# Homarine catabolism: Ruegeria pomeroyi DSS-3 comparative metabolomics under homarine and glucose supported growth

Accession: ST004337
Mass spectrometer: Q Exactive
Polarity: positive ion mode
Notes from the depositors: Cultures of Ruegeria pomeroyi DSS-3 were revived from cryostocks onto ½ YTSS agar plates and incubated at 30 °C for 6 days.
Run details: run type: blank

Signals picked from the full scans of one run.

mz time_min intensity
139.087 9.99 1.3e4
313.983 10.00 7.0e4
195.088 10.02 1.9e4
314.983 10.02 1.7e4
168.961 10.02 1.4e4
198.011 10.03 9.8e4
182.033 10.03 1.9e4
182.190 10.03 1.8e4
180.102 10.03 1.4e4
349.169 10.05 2.2e4
243.087 10.05 1.6e4
124.076 10.05 1.6e4
247.058 10.06 8.1e4
391.961 10.06 3.4e4
98.985 10.06 3.3e4
166.050 10.06 2.2e4
168.069 10.06 1.7e4
128.071 10.06 1.7e4
269.976 10.06 1.4e4
108.081 10.08 4.9e4
105.045 10.08 3.6e4
367.071 10.08 2.5e4
355.368 10.08 2.1e4
129.139 10.08 2.0e4
89.071 10.08 1.9e4
161.544 10.08 1.6e4
475.297 10.08 1.5e4
247.165 10.08 1.5e4
169.086 10.08 1.4e4
185.092 10.10 7.0e4
244.118 10.10 5.9e4
240.142 10.10 4.2e4
250.988 10.10 4.0e4
279.159 10.10 3.0e4
154.086 10.10 3.0e4
60.067 10.10 3.0e4
256.264 10.10 2.8e4
172.097 10.10 2.4e4
234.185 10.10 2.2e4
127.050 10.10 2.0e4
261.097 10.10 1.7e4
149.060 10.10 1.7e4
162.611 10.10 1.6e4
140.011 10.10 1.5e4
262.144 10.10 1.4e4
85.029 10.10 1.4e4
206.040 10.11 1.3e5
184.058 10.11 8.0e4
163.074 10.11 5.7e4
141.001 10.11 4.8e4
226.107 10.11 4.5e4
263.999 10.11 4.4e4
159.157 10.11 3.9e4
371.151 10.11 3.3e4
222.014 10.11 3.0e4
285.981 10.11 2.6e4
139.050 10.11 2.6e4
284.197 10.11 2.3e4
133.064 10.11 2.2e4
158.081 10.11 2.1e4
256.166 10.11 2.0e4
392.288 10.11 1.7e4
146.081 10.11 1.6e4
61.062 10.11 1.6e4
371.327 10.11 1.4e4
117.114 10.13 1.2e5
153.090 10.13 9.3e4
240.053 10.13 7.9e4
336.326 10.13 2.1e4
148.034 10.13 2.1e4
165.139 10.13 1.9e4
121.975 10.13 1.9e4
193.159 10.13 1.7e4
197.128 10.13 1.7e4
214.943 10.13 1.6e4
537.166 10.13 1.6e4
82.946 10.14 1.1e5
96.922 10.14 6.5e4
138.907 10.14 3.1e4
155.087 10.14 2.8e4
294.032 10.14 2.8e4
349.994 10.14 2.8e4
171.084 10.14 2.7e4
196.865 10.14 2.2e4
211.169 10.14 2.2e4
140.904 10.14 2.1e4
123.117 10.14 2.0e4
199.169 10.14 2.0e4
313.176 10.14 1.5e4
308.010 10.14 1.5e4
175.148 10.14 1.3e4
292.036 10.16 7.4e4
128.057 10.16 3.5e4
351.991 10.16 2.5e4
352.259 10.16 2.3e4
198.862 10.16 2.2e4
206.102 10.16 2.1e4
133.076 10.16 1.8e4
98.919 10.16 1.7e4
458.846 10.16 1.6e4
166.086 10.16 1.6e4
124.040 10.16 1.6e4
311.233 10.16 1.4e4
100.113 10.17 8.1e4
124.100 10.17 2.8e4
336.862 10.17 1.4e4
316.285 10.17 1.3e4
153.074 10.19 2.5e4
301.089 10.19 1.8e4
178.058 10.21 1.4e4
191.111 10.22 3.5e4
122.081 10.22 3.5e4
95.019 10.22 2.3e4
276.895 10.22 2.2e4
73.065 10.25 1.7e4
445.165 10.25 1.5e4
272.143 10.25 1.3e4
105.068 10.27 2.1e4
339.264 10.29 1.7e4
235.081 10.30 3.6e4
176.092 10.30 2.8e4
115.051 10.30 1.9e4
105.070 10.30 1.8e4
266.100 10.32 2.7e4
250.051 10.33 7.6e4
158.118 10.33 6.2e4
85.040 10.35 1.4e4
147.984 10.35 1.4e4
141.955 10.37 2.3e4
329.280 10.37 1.7e4
103.956 10.37 1.6e4
147.081 10.38 1.7e4
155.043 10.38 1.3e4
201.196 10.41 2.9e4
173.129 10.41 1.7e4
116.144 10.43 1.8e4
205.068 10.45 4.9e4
87.064 10.47 2.0e4
60.067 10.48 2.5e4
108.057 10.48 1.3e4
129.041 10.50 3.7e4
168.003 10.50 2.0e4
325.033 10.50 1.7e4
171.074 10.51 7.0e4
120.066 10.51 6.5e4
147.074 10.51 2.1e4
231.970 10.51 2.0e4
303.051 10.51 1.4e4
189.985 10.53 4.1e4
215.037 10.53 3.6e4
193.056 10.53 2.4e4
214.003 10.53 1.4e4
385.099 10.55 2.4e4
155.154 10.55 2.4e4
191.103 10.58 4.6e4
182.048 10.58 2.9e4
60.067 10.61 2.1e4
62.983 10.66 6.7e4
193.095 10.66 3.1e4
357.880 10.70 1.7e4
372.854 10.71 1.6e4
81.045 10.73 9.9e4
469.938 10.73 2.7e4
401.887 10.73 2.3e4
167.154 10.73 2.1e4
92.071 10.73 2.1e4
382.877 10.73 1.9e4
139.050 10.73 1.8e4
416.862 10.73 1.6e4
142.086 10.73 1.5e4
475.893 10.73 1.4e4
284.197 10.73 1.4e4
275.104 10.73 1.4e4
60.067 10.74 2.5e4
300.977 10.76 1.6e4
125.096 10.76 1.3e4
399.891 10.78 2.4e4
94.066 10.79 1.2e5
180.121 10.79 3.1e4
168.121 10.81 3.6e4
154.098 10.83 1.1e5
113.071 10.83 1.0e5
126.066 10.83 1.0e5
131.082 10.83 9.9e4
162.076 10.83 9.4e4
99.056 10.83 9.3e4
100.051 10.83 9.3e4
109.076 10.83 9.1e4
115.087 10.83 9.0e4
114.067 10.83 8.9e4
136.087 10.83 8.6e4
127.087 10.83 8.4e4
125.082 10.83 8.3e4
129.102 10.83 8.0e4
125.071 10.83 7.9e4
138.091 10.83 7.9e4
145.097 10.83 7.8e4
137.082 10.83 7.6e4
146.092 10.83 6.4e4
85.077 10.83 6.3e4
